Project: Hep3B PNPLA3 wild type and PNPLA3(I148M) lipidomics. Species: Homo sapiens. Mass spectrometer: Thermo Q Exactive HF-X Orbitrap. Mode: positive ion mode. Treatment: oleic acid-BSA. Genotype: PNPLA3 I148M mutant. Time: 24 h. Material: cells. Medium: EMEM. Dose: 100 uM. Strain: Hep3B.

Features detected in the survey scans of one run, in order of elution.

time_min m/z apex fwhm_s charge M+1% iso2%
14.39 1628.2573 2.3e6 10 1 101 61
14.39 858.6683 1.4e6 34 - - -
14.39 766.3425 1.3e6 5 - - -
14.39 203.6539 1.2e6 17 - - -
14.39 1550.2057 1.2e6 16 - - -
14.39 812.5452 5.9e5 9 - - -
14.39 200.3644 5.8e5 11 - - -
14.41 1586.2089 5.4e6 7 1 101 69
14.41 815.7034 2.9e6 6 - - -
14.41 788.7256 2.0e6 12 - - -
14.41 203.9053 7.3e5 12 - - -
14.41 203.9099 6.7e5 7 - - -
14.42 1602.2415 4.6e6 17 1 101 49
14.42 796.1450 1.4e6 15 - - -
14.42 1582.1742 1.3e6 13 - - -
14.44 814.5407 4.1e6 19 - - -
14.44 1576.2247 3.8e6 25 1 118 67
14.44 795.1274 3.2e6 15 - - -
14.44 822.4866 1.5e6 11 - - -
14.44 783.1716 1.5e6 23 - - -
14.44 1508.1622 1.4e6 12 1 118 -
14.44 788.4799 1.3e6 10 - - -
14.44 203.6594 9.2e5 19 - - -
14.44 788.1985 8.4e5 13 - - -
14.45 1556.1604 1.5e6 12 - - -
14.45 624.5554 1.2e6 8 - - -
14.47 740.6434 2.6e6 8 - - -
14.47 214.5006 2.3e6 10 - - -
14.47 1540.1277 9.3e5 6 - - -
14.48 830.5210 1.2e6 8 - - -
14.48 789.0165 1.1e6 15 - - -
14.48 302.7924 8.0e5 14 - - -
14.48 808.6639 7.4e5 5 - - -
14.50 214.5030 2.1e6 23 - - -
14.50 1514.1141 1.6e6 7 1 103 57
14.50 659.5968 1.5e6 13 - - -
14.50 1590.1671 1.5e6 7 1 106 -
14.50 1568.1613 1.5e6 6 1 78 43
14.50 741.6333 1.2e6 6 - - -
14.51 746.6476 3.3e6 10 - - -
14.51 752.5708 2.0e6 10 1 63 -
14.51 788.4561 9.3e5 7 - - -
14.51 302.7893 7.1e5 12 - - -
14.53 1354.8922 3.3e6 6 1 76 -
14.53 789.5332 2.4e6 26 - - -
14.53 778.5747 1.8e6 6 - - -
14.53 784.5200 1.4e6 6 - - -
14.53 1583.1745 8.9e5 17 1 79 -
14.53 827.6318 5.6e5 13 - - -
14.54 784.5840 6.9e6 12 - - -
14.54 1337.8657 5.9e6 8 1 65 36
14.54 789.6862 3.3e6 22 - - -
14.54 1359.8465 3.0e6 6 1 68 34
14.54 1557.1590 1.3e6 14 - - -
14.54 1611.2072 1.1e6 7 - - -
14.54 716.5530 8.1e5 30 - - -
14.57 1150.7817 5.3e6 7 1 76 36
14.57 837.2370 9.2e5 12 - - -
14.57 703.5735 6.4e5 43 - - -
14.58 890.6617 9.3e5 17 1 66 -
14.58 772.6179 8.2e5 12 - - -
14.58 1217.9101 7.5e5 7 - - -
14.60 824.1067 9.5e5 11 - - -
14.60 1598.2057 8.9e5 8 1 72 -
14.60 904.6013 8.0e5 13 - - -
14.60 748.6121 6.3e5 5 - - -
14.60 866.5863 5.9e5 20 - - -
14.62 848.6163 2.0e6 6 1 69 -
14.63 826.5719 4.6e6 16 - - -
14.63 832.6535 2.5e6 18 - - -
14.63 782.1812 2.4e6 11 - - -
14.63 790.5579 1.7e6 46 - - -
14.63 800.1073 1.0e6 11 - - -
14.63 781.6197 8.7e5 16 - - -
14.63 972.5869 5.9e5 12 - - -
14.64 833.6512 3.5e6 31 - - -
14.64 836.2359 2.5e6 12 - - -
14.64 214.4990 9.9e5 10 - - -
14.64 872.5666 8.0e5 10 - - -
14.64 859.6709 6.6e5 18 - - -
14.66 565.5661 6.5e6 20 1 42 11
14.66 818.5905 4.6e6 25 1 47 -
14.66 878.5861 1.6e6 10 - - -
14.66 946.5715 7.8e5 14 - - -
14.66 886.6276 6.6e5 17 - - -
14.66 859.2517 6.4e5 9 - - -
14.66 860.2526 5.8e5 9 1 86 -
14.67 766.5728 9.4e5 8 1 63 -
14.69 662.5713 2.0e6 10 1 52 -
14.69 655.5653 7.0e5 8 1 67 -
14.69 645.5447 6.4e5 4 - - -
14.69 782.6512 6.2e5 4 1 60 -
14.69 770.5672 5.1e5 11 - - -
14.70 1121.7727 6.5e5 6 - - -
14.70 683.4999 6.2e5 12 - - -
14.72 807.6347 3.1e6 14 1 44 15
14.72 587.5483 1.3e6 14 1 43 -
14.72 556.4414 1.3e6 306 - - -
14.72 820.5932 9.0e5 19 1 49 -
14.72 879.5878 6.4e5 11 - - -
14.73 1328.8766 2.6e6 7 1 70 39
14.73 839.6344 2.4e6 24 - - -
14.73 667.5264 1.3e6 11 1 36 -
14.73 809.5871 1.0e6 35 - - -
14.73 672.5253 1.0e6 35 - - -
14.73 234.0971 5.4e5 30 - - -
14.75 1311.8502 4.7e6 6 1 73 40
14.75 1333.8317 2.2e6 7 1 66 31
14.75 842.6538 1.4e6 23 - - -
14.75 717.5429 1.4e6 5 1 61 -
14.75 783.5716 9.7e5 31 - - -
14.75 339.2889 8.7e5 10 - - -
14.75 733.5175 7.8e5 6 1 34 -
14.75 1120.7712 7.6e5 7 - - -
14.75 1481.1493 7.4e5 9 1 121 -
14.76 693.5425 4.1e6 7 1 47 15
14.76 712.5869 2.8e6 6 1 50 -
14.76 709.5169 2.4e6 7 1 40 -
14.76 671.5609 1.2e6 6 1 64 -
14.76 753.6122 1.0e6 39 - - -
14.76 862.6284 7.6e5 27 1 54 -
14.76 389.3045 5.2e5 6 - - -
14.78 1124.7660 5.8e5 6 1 107 -
14.78 562.5553 5.2e5 9 - - -
14.79 988.7301 7.6e5 8 1 40 -
14.81 739.5725 5.7e5 21 - - -
14.84 734.6050 5.4e5 24 - - -
14.85 841.6504 4.3e6 24 - - -
14.85 686.5726 4.1e6 7 1 55 -
14.85 691.5268 3.5e6 6 1 55 -
14.85 707.4986 1.8e6 7 1 48 -
14.85 341.3048 7.4e5 7 - - -
14.87 746.6564 1.8e6 22 - - -
14.87 730.6614 9.1e5 22 - - -
14.87 1028.9163 9.1e5 26 - - -
14.87 615.4867 7.0e5 251 - - -
14.87 480.5137 5.3e5 10 - - -
14.90 617.5114 6.7e5 6 1 33 -
14.91 776.6149 2.2e6 25 - - -
14.91 780.5903 1.1e6 6 1 35 -
14.91 1175.8131 9.3e5 6 1 63 36
14.94 1156.7690 5.5e6 7 1 74 27
14.94 630.6179 2.3e6 6 1 50 13
14.94 1116.7761 2.1e6 7 1 73 31
14.94 729.6607 2.1e6 25 - - -
14.94 707.6051 1.9e6 25 1 48 -
14.94 1005.8558 1.4e6 24 1 77 25
14.94 648.6271 7.6e5 7 1 49 -
14.94 788.5482 7.4e5 8 - - -
14.96 693.5426 7.4e6 6 1 44 12
14.96 723.6013 4.1e6 26 1 51 19
14.96 709.5167 2.6e6 6 1 48 18
14.96 831.6945 1.7e6 14 1 67 22
14.96 671.5606 1.7e6 6 1 55 -
14.96 1027.9125 1.1e6 26 - - -
14.96 725.6865 7.7e5 18 - - -
14.96 1172.7415 5.3e5 6 - - -
14.97 761.6505 2.8e6 17 1 44 11
14.97 747.6635 5.2e5 28 - - -
14.99 1390.1118 6.3e5 5 1 77 48
15.00 659.5124 5.5e5 32 - - -
15.02 697.5762 5.0e6 6 1 52 -
15.02 745.6557 3.7e6 26 - - -
15.02 741.6134 2.8e6 5 1 48 -
15.02 415.3200 1.8e6 8 1 26 -
15.02 1416.1261 1.4e6 5 1 119 55
15.02 679.5679 9.4e5 6 1 40 -
15.02 631.5656 7.7e5 10 1 34 -
15.02 828.6906 5.3e5 7 - - -
15.05 271.1513 9.4e5 21 - - -
15.07 822.6364 1.9e6 18 - - -
15.07 821.6504 1.4e6 11 - - -
15.07 1314.0805 1.3e6 5 1 83 45
15.07 794.5677 6.3e5 9 - - -
15.07 1354.8936 6.3e5 7 - - -
15.07 1484.9204 5.5e5 7 1 77 33
15.08 1337.8670 1.3e6 7 1 77 47
15.10 804.5901 5.9e6 7 1 55 25
15.10 607.4695 7.1e5 5 1 50 -
15.11 1186.0176 4.1e6 5 1 77 31
15.11 591.4956 2.8e6 6 1 48 11
15.11 764.6397 1.1e6 13 1 52 -
15.11 823.6400 1.0e6 21 - - -
15.11 829.6822 6.6e5 9 1 60 -
15.11 1355.8970 6.1e5 7 - - -
15.13 586.5401 3.5e6 5 1 39 -
15.13 551.5031 1.8e6 5 1 38 -
15.13 1181.0624 1.4e6 5 1 77 33
15.13 1228.0080 1.3e6 5 1 76 43
15.13 1150.7851 1.2e6 5 1 82 44
15.13 605.6045 8.1e5 6 - - -
15.13 246.2426 7.3e5 47 - - -
15.13 876.8006 5.1e5 18 - - -
15.14 1090.7609 1.8e6 6 1 58 30
15.14 679.4817 1.2e6 6 - - -
15.14 1160.8025 1.0e6 7 1 66 42
15.16 1207.0781 7.5e6 5 1 96 37
15.16 1125.7977 6.0e6 6 1 63 28
15.16 1130.7533 3.4e6 7 1 61 17
15.16 595.5290 2.3e6 7 1 42 -
